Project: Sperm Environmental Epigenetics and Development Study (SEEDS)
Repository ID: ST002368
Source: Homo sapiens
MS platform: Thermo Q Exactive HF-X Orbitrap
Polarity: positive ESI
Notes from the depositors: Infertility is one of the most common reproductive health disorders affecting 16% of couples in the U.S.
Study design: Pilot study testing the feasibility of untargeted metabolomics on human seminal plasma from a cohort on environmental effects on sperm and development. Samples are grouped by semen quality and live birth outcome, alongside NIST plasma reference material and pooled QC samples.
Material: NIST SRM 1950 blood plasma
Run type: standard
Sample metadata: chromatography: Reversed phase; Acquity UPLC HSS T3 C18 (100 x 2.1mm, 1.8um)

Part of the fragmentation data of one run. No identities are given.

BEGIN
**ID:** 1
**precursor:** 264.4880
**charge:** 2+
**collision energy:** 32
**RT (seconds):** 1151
# mass,height
74.938,6
96.938,10
128.964,9
146.975,18
203.881,5
209.879,6
210.882,6
218.446,6
220.444,22
220.944,9
226.955,5
227.452,100
227.952,32
229.450,10
234.460,42
234.961,16
236.457,43
236.956,16
241.861,6
243.466,12
243.965,7
289.918,15
END

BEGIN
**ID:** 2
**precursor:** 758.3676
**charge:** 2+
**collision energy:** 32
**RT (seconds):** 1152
# mass,height
125.000,5
184.074,100
598.891,8
END

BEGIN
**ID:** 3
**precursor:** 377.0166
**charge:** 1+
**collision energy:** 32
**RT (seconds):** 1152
# mass,height
170.996,11
202.874,18
218.867,18
278.943,22
290.962,13
296.953,36
302.794,14
314.967,12
316.957,20
321.377,26
328.404,22
331.176,11
337.410,15
339.904,15
340.403,43
347.411,17
348.411,26
348.913,24
349.408,100
349.906,15
356.413,19
358.416,31
END

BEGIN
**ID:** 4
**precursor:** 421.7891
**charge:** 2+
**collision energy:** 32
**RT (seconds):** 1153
# mass,height
86.096,14
124.999,6
184.073,100
185.076,4
236.238,17
259.001,8
264.269,7
412.288,6
412.785,30
413.286,12
421.789,12
END

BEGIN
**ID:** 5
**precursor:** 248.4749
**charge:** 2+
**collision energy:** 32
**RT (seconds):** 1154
# mass,height
96.938,16
99.044,14
128.964,15
146.974,30
147.990,28
152.987,10
159.066,41
186.008,12
188.022,48
189.009,13
216.019,11
218.866,11
220.444,39
227.452,100
227.952,30
229.451,19
233.155,18
234.031,18
236.458,44
236.957,19
241.859,13
289.917,22
END

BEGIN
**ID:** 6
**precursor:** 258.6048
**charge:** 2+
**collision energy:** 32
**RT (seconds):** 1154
# mass,height
51.940,4
67.935,7
144.957,3
167.019,4
185.030,16
197.030,13
201.027,3
201.864,4
203.883,6
212.972,5
213.027,5
215.040,85
215.087,4
217.882,5
218.867,23
219.877,8
220.884,6
227.049,10
228.939,4
231.037,4
245.051,100
302.812,3
END

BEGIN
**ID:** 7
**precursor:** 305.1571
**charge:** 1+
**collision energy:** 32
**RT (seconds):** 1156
# mass,height
51.940,12
67.935,19
84.938,7
102.949,4
184.862,4
201.866,24
202.874,65
203.879,19
216.890,10
217.857,5
218.868,64
219.875,22
220.884,75
221.886,8
230.867,7
234.900,11
242.904,11
272.951,5
276.851,4
277.850,4
290.963,23
305.158,100
END

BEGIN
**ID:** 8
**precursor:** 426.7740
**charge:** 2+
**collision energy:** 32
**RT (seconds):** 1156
# mass,height
71.086,13
85.101,8
86.097,35
104.107,14
125.000,11
131.000,6
140.985,5
155.962,4
157.016,6
177.021,4
184.074,100
185.010,5
191.037,4
211.027,5
223.024,5
229.037,4
359.167,13
360.165,10
361.168,6
362.165,11
492.382,75
493.386,20
END

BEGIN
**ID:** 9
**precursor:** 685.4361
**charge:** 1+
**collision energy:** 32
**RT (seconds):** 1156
# mass,height
67.054,1
79.054,1
81.070,1
91.054,1
93.070,1
95.085,1
105.069,1
109.101,1
131.086,1
135.117,1
184.073,1
317.211,1
361.273,1
363.291,2
364.298,1
670.419,1
685.436,100
END

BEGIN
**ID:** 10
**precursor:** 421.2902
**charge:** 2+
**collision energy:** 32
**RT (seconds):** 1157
# mass,height
81.070,3
86.096,18
125.000,6
184.074,100
185.077,3
236.238,9
256.001,6
259.001,5
264.267,7
335.167,4
336.184,5
337.183,8
411.786,23
412.289,12
412.785,35
506.362,13
END

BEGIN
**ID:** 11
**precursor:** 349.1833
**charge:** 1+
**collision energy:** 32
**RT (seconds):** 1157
# mass,height
55.983,1
72.105,1
139.016,2
199.873,1
200.879,7
214.895,1
216.872,5
218.890,5
268.992,1
272.983,6
284.942,1
302.947,7
320.960,9
334.962,1
338.964,1
349.183,100
END

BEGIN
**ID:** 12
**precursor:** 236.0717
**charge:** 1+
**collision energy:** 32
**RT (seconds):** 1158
# mass,height
51.940,17
83.930,16
104.948,11
105.034,13
106.943,12
106.963,16
107.962,100
108.959,23
119.951,9
125.972,36
127.968,13
130.943,14
174.006,92
175.998,27
176.023,41
189.956,13
190.039,8
193.999,14
207.967,14
208.046,15
221.952,18
222.028,12
END

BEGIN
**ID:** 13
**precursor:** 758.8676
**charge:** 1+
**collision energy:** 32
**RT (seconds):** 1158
# mass,height
86.096,10
125.000,7
146.982,4
184.074,100
END

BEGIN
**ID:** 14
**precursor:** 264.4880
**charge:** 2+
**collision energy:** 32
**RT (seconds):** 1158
# mass,height
74.938,6
96.938,9
128.964,7
146.975,18
209.877,6
210.881,5
218.449,7
220.444,23
220.945,7
227.452,100
227.952,34
229.449,12
229.951,5
234.459,44
234.960,17
236.457,38
236.957,14
241.859,6
243.465,18
243.964,5
271.910,6
289.919,15
END

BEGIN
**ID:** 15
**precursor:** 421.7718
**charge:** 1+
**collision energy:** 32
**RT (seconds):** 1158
# mass,height
60.081,3
86.097,24
125.000,10
163.015,3
184.074,100
185.077,5
251.123,4
259.002,7
260.238,3
262.252,5
264.269,4
318.175,4
335.167,4
336.184,6
337.183,10
412.288,5
412.784,26
413.285,10
END

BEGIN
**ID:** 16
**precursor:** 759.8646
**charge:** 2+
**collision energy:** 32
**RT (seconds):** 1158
# mass,height
125.000,4
146.982,5
184.074,100
185.077,5
439.915,4
598.891,8
599.894,3
635.538,4
END

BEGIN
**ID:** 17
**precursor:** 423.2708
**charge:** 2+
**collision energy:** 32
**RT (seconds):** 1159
# mass,height
86.096,48
125.000,16
163.016,17
171.994,6
184.074,90
185.012,6
185.076,12
186.009,5
189.006,8
190.004,10
337.175,5
338.169,8
339.184,6
340.181,53
341.185,8
413.788,26
414.288,7
447.285,9
504.348,10
506.361,100
507.364,22
508.365,5
END

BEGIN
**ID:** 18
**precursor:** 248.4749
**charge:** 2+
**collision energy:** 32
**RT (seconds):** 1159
# mass,height
96.938,15
99.044,16
115.075,16
116.985,13
128.965,15
146.975,30
147.991,25
159.065,31
186.008,14
188.022,44
189.008,23
220.045,12
220.442,40
220.950,13
227.452,100
227.952,35
229.449,25
233.155,18
234.031,23
236.457,51
236.959,20
289.919,25
END

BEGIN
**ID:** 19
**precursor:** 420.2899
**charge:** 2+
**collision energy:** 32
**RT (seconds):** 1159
# mass,height
86.097,9
104.107,5
184.074,34
250.119,6
250.614,6
255.006,8
256.003,29
262.253,18
404.315,6
410.787,27
411.285,100
411.786,41
420.290,11
END

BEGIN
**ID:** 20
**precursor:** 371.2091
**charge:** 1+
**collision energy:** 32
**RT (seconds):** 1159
# mass,height
131.000,19
170.995,37
174.990,35
185.011,51
189.006,63
199.027,30
202.874,61
203.022,32
203.879,15
213.042,16
218.868,38
220.884,36
292.924,18
304.942,78
310.933,50
311.295,54
312.298,24
322.952,100
324.952,16
328.945,16
337.168,21
339.184,62
END

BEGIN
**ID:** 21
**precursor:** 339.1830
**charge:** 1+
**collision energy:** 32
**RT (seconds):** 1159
# mass,height
67.935,16
84.938,12
131.000,23
143.001,17
170.995,23
174.990,34
181.051,12
185.012,44
189.006,68
199.027,27
202.874,98
203.021,36
203.878,15
216.892,13
218.868,56
220.884,81
292.914,21
304.941,64
310.931,100
322.952,90
328.941,35
337.167,15
END

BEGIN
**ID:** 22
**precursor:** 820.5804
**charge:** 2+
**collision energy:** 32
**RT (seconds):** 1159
# mass,height
125.000,8
146.982,14
184.074,100
185.077,4
363.984,5
492.381,22
493.386,3
504.346,21
505.348,5
506.361,14
507.366,3
524.264,4
605.550,6
613.567,3
615.572,4
637.544,14
760.538,5
761.538,39
762.529,4
END

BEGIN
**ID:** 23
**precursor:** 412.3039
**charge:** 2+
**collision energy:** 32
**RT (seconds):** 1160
# mass,height
86.096,23
91.054,5
100.112,7
104.107,6
125.000,6
162.948,9
180.960,10
184.074,100
198.969,6
233.626,6
240.033,5
242.630,8
246.221,5
251.124,7
256.001,12
259.003,6
262.252,21
318.172,5
339.185,4
403.301,26
403.804,14
412.302,97
END

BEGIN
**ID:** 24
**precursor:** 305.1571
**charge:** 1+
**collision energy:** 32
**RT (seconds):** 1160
# mass,height
51.940,10
67.935,20
84.938,5
102.949,4
184.862,4
201.866,23
202.873,52
203.880,18
216.890,9
217.858,5
218.868,62
219.875,25
220.884,83
221.884,9
230.867,6
232.882,5
234.900,12
242.905,11
272.948,4
276.852,5
290.962,23
305.158,100
END

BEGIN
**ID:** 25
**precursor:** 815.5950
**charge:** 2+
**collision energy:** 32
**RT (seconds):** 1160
# mass,height
125.000,11
163.016,6
184.074,100
185.077,7
258.004,4
504.345,46
505.348,9
506.360,24
507.364,4
522.255,3
524.264,4
605.358,14
605.556,9
606.360,18
607.357,11
788.618,8
789.622,5
815.594,16
841.574,5
842.566,9
843.568,6
1126.811,4
END

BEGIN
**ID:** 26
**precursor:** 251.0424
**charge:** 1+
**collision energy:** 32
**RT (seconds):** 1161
# mass,height
57.936,20
74.938,11
85.066,34
98.985,85
99.082,22
116.985,24
117.091,11
132.961,11
132.980,14
143.002,19
149.986,14
158.996,18
161.012,47
170.997,13
173.012,100
174.994,15
175.027,12
189.008,14
191.025,19
210.880,26
219.017,55
251.045,18
END

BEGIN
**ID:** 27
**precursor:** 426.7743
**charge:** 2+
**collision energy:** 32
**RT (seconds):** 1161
# mass,height
85.101,7
86.096,28
104.107,14
125.001,11
184.074,100
189.004,7
246.308,7
360.173,9
362.172,7
366.198,9
411.286,26
492.384,46
493.386,13
END

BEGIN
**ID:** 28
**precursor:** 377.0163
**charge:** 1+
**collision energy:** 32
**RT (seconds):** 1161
# mass,height
202.875,18
218.866,10
278.941,20
290.964,9
296.952,32
302.807,9
312.374,9
314.965,9
316.958,12
321.380,18
328.401,28
331.405,10
335.877,8
337.408,11
340.401,28
346.916,9
348.409,34
348.911,21
349.407,100
356.415,17
357.420,10
358.413,25
END

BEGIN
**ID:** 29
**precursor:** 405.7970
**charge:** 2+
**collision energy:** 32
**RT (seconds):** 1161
# mass,height
57.070,27
63.319,16
69.578,14
71.086,24
83.085,17
86.096,32
95.086,18
104.107,21
105.378,16
240.102,28
302.776,34
305.238,20
319.197,30
323.241,83
341.255,49
378.207,17
393.707,17
396.311,28
405.791,21
506.362,100
667.766,20
END

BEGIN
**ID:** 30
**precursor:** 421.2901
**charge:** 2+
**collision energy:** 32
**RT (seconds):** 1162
# mass,height
86.097,19
125.001,7
184.074,100
185.078,4
251.123,7
251.625,3
256.006,5
259.003,6
262.251,5
274.001,3
318.174,6
335.166,4
336.185,9
337.185,11
355.193,4
411.786,26
412.284,11
412.784,34
506.362,22
640.488,4
END

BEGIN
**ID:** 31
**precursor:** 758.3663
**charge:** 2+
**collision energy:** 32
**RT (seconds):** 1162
# mass,height
125.000,5
184.074,100
598.891,6
599.895,3
END

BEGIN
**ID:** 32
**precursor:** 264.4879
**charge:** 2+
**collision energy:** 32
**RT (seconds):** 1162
# mass,height
74.938,7
96.938,10
128.964,6
146.975,17
208.884,5
209.879,6
218.446,7
218.954,5
220.444,21
220.945,7
226.954,7
227.452,100
227.952,32
229.449,12
234.460,50
234.960,18
236.457,45
236.956,19
241.859,6
243.465,18
243.966,5
289.919,14
END

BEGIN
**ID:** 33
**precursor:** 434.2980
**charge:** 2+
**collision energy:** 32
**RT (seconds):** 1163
# mass,height
86.097,13
125.000,5
184.073,100
185.078,3
256.003,7
259.001,5
262.252,9
264.268,10
424.794,20
425.293,8
425.792,26
434.302,6
666.515,3
END

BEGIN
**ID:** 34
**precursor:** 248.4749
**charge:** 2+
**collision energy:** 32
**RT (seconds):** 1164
# mass,height
96.938,18
99.044,15
114.949,13
115.076,16
128.964,18
146.974,43
147.991,34
159.066,45
188.021,46
189.005,23
216.021,18
217.013,16
220.443,49
220.945,15
227.451,100
227.951,46
229.450,26
233.153,15
234.029,26
236.458,42
236.958,19
289.918,32
END

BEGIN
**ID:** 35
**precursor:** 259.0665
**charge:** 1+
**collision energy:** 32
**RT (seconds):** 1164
# mass,height
51.941,4
67.935,7
84.938,4
102.949,3
167.020,10
170.118,4
183.013,4
185.030,28
197.030,16
201.025,8
201.864,10
203.884,7
212.972,6
213.024,4
215.040,98
218.868,27
219.876,18
220.884,6
227.049,7
231.035,4
245.051,100
END

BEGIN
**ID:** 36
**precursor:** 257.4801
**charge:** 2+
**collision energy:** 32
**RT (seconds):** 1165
# mass,height
67.935,10
87.080,10
125.026,38
140.067,13
146.975,11
166.947,15
180.961,72
182.942,12
194.977,37
196.956,73
197.959,12
200.897,12
202.886,30
203.884,14
210.972,100
214.967,13
217.886,29
218.881,32
219.880,12
224.988,30
227.454,16
242.998,16
END

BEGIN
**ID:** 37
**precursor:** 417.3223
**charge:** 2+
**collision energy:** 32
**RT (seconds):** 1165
# mass,height
67.054,6
69.070,8
79.054,4
81.070,7
86.096,10
91.054,10
93.070,5
95.085,5
104.107,20
107.085,4
117.772,3
121.102,3
224.054,9
242.063,19
264.271,6
408.317,65
408.819,36
417.328,100
510.311,5
512.328,7
571.395,5
787.291,3
END

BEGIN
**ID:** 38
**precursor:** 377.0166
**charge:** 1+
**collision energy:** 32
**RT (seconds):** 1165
# mass,height
96.938,11
202.874,19
218.869,11
220.884,12
260.932,11
278.943,21
290.959,10
296.952,26
312.371,15
314.967,15
316.961,12
321.378,17
328.400,18
331.396,11
337.408,17
339.409,10
340.400,33
348.412,26
348.911,17
349.409,100
356.412,9
358.415,18
END

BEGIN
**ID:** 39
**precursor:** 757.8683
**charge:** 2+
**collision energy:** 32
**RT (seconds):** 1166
# mass,height
125.000,5
184.074,100
405.876,5
435.928,4
439.916,10
453.924,5
582.880,4
584.904,4
594.892,7
596.898,9
598.891,30
599.893,7
612.910,9
753.880,3
755.859,4
757.865,18
771.860,5
916.855,9
917.829,5
END

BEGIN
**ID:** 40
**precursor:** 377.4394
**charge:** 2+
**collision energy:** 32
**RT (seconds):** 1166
# mass,height
202.872,10
218.867,9
278.942,14
296.953,15
312.371,11
316.960,13
321.378,11
328.401,13
328.904,11
331.394,9
337.412,12
340.401,31
340.904,15
346.922,11
347.411,10
348.913,13
349.409,100
349.907,50
356.416,30
356.916,11
358.412,22
358.912,14
END

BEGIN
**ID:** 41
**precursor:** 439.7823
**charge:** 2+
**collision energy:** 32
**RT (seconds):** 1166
# mass,height
86.097,23
104.107,8
125.000,13
140.985,6
184.074,100
184.109,7
185.074,7
202.872,8
222.134,4
304.947,5
397.902,10
492.377,14
518.398,39
519.394,11
END

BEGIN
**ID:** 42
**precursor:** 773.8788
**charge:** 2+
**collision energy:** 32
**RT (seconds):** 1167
# mass,height
125.000,5
146.982,8
184.074,100
185.077,8
439.917,4
598.892,9
599.889,3
650.585,50
757.870,4
916.833,3
END

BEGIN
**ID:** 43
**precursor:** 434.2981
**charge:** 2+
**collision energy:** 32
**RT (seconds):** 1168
# mass,height
86.097,14
125.000,4
184.074,100
185.077,3
256.005,6
259.001,5
262.253,11
264.270,8
424.794,24
425.292,9
425.792,29
END

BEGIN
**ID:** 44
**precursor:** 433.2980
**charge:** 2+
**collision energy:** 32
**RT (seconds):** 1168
# mass,height
69.070,4
81.070,3
86.096,11
93.070,3
104.107,4
184.073,44
237.992,5
255.006,11
256.003,34
262.253,19
264.269,12
423.794,26
424.292,100
424.794,42
433.304,17
END

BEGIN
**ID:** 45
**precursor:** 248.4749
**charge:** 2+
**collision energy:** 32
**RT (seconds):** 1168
# mass,height
96.938,21
99.044,15
115.075,14
146.975,38
147.991,37
159.066,49
186.008,24
188.022,61
189.009,21
216.022,13
217.012,19
220.445,43
226.956,16
227.451,100
227.953,43
229.450,21
233.154,14
234.028,33
235.015,15
236.457,44
236.958,18
289.919,23
END

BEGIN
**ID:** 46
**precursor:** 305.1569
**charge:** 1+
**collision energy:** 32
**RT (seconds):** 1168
# mass,height
51.940,12
67.935,20
84.938,6
102.949,5
184.862,4
201.866,23
202.874,52
203.880,18
216.891,8
217.858,7
218.868,65
219.875,22
220.884,86
221.885,8
230.866,6
232.882,5
234.899,13
242.905,11
272.951,4
276.849,5
290.963,24
305.158,100
END

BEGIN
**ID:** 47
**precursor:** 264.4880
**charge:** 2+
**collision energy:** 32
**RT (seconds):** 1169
# mass,height
74.937,5
96.938,10
128.965,7
146.975,18
209.878,5
218.445,8
218.954,6
220.444,22
220.944,7
226.953,5
227.452,100
227.952,32
229.449,9
234.459,39
234.960,15
236.458,41
236.957,14
241.859,6
243.466,16
243.967,6
271.908,5
289.919,15
END

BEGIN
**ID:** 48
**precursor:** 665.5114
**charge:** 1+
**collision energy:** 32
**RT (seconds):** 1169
# mass,height
73.941,3
76.878,2
286.989,10
328.086,3
384.141,3
440.202,2
441.213,3
463.861,2
496.265,7
497.273,7
552.327,2
553.331,4
609.404,5
665.510,100
END

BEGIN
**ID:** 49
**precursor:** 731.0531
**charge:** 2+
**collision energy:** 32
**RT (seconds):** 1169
# mass,height
125.001,5
184.074,100
185.077,4
256.002,5
259.002,6
262.253,10
264.268,7
424.293,6
424.795,11
425.295,14
425.792,32
426.293,9
433.301,4
433.801,6
434.299,33
434.798,40
435.299,14
575.504,7
666.514,5
684.523,6
END
